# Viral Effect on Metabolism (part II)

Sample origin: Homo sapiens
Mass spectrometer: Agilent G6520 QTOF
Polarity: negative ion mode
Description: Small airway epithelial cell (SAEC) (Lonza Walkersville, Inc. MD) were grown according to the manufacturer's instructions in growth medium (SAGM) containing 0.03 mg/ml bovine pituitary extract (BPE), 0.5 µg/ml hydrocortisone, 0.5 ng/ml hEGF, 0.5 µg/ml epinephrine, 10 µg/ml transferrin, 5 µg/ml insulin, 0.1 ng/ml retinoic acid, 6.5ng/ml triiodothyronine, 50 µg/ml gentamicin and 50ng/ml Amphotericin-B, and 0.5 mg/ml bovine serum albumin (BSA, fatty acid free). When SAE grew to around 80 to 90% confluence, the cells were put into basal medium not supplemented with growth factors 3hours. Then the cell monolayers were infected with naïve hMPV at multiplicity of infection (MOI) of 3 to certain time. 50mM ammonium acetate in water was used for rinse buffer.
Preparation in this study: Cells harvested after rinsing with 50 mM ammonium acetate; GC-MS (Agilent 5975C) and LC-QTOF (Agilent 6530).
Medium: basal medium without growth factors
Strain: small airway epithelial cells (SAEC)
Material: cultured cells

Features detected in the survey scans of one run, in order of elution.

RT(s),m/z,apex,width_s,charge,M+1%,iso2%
1977,337.237,1.5e3,22,-,-,-
1977,291.100,1.2e3,83,-,-,-
1977,194.986,1.1e3,46,-,-,-
1977,211.067,8.8e2,12,-,-,-
1979,344.989,1.2e3,43,-,-,-
1979,345.087,9.3e2,8,-,-,-
1982,215.036,1.4e3,33,-,-,-
1982,233.923,9.9e2,42,-,-,-
1982,224.165,7.6e2,8,-,-,-
1983,262.074,1.3e3,60,-,-,-
1983,194.058,9.4e2,17,-,-,-
1984,194.905,1.0e3,39,-,-,-
1985,312.988,9.9e2,26,-,-,-
1987,494.963,1.5e3,8,-,-,-
1987,185.154,9.0e2,12,-,-,-
1988,447.273,1.1e3,44,-,-,-
1989,288.909,1.1e3,64,-,-,-
1989,119.136,1.0e3,28,-,-,-
1990,459.307,7.9e2,15,-,-,-
1991,984.995,1.7e3,4,-,-,-
1991,325.183,1.6e3,132,1,24,-
1991,269.245,1.3e3,46,-,-,-
1991,881.024,1.3e3,152,-,-,-
1991,1174.219,1.2e3,5,-,-,-
1991,137.028,1.1e3,6,-,-,-
1991,255.377,8.7e2,31,-,-,-
1991,267.232,8.7e2,5,-,-,-
1991,293.177,8.7e2,16,-,-,-
1991,279.230,8.5e2,4,-,-,-
1991,866.004,8.5e2,17,-,-,-
1991,257.239,8.3e2,34,-,-,-
1993,165.021,1.2e3,98,-,-,-
1995,365.108,8.9e2,33,-,-,-
1996,156.946,9.7e2,8,-,-,-
1996,706.991,7.7e2,53,-,-,-
1997,225.078,1.5e3,11,-,-,-
1997,158.126,9.2e2,7,-,-,-
1998,192.069,1.2e3,39,-,-,-
1998,186.975,1.0e3,73,-,-,-
1998,432.267,8.5e2,7,-,-,-
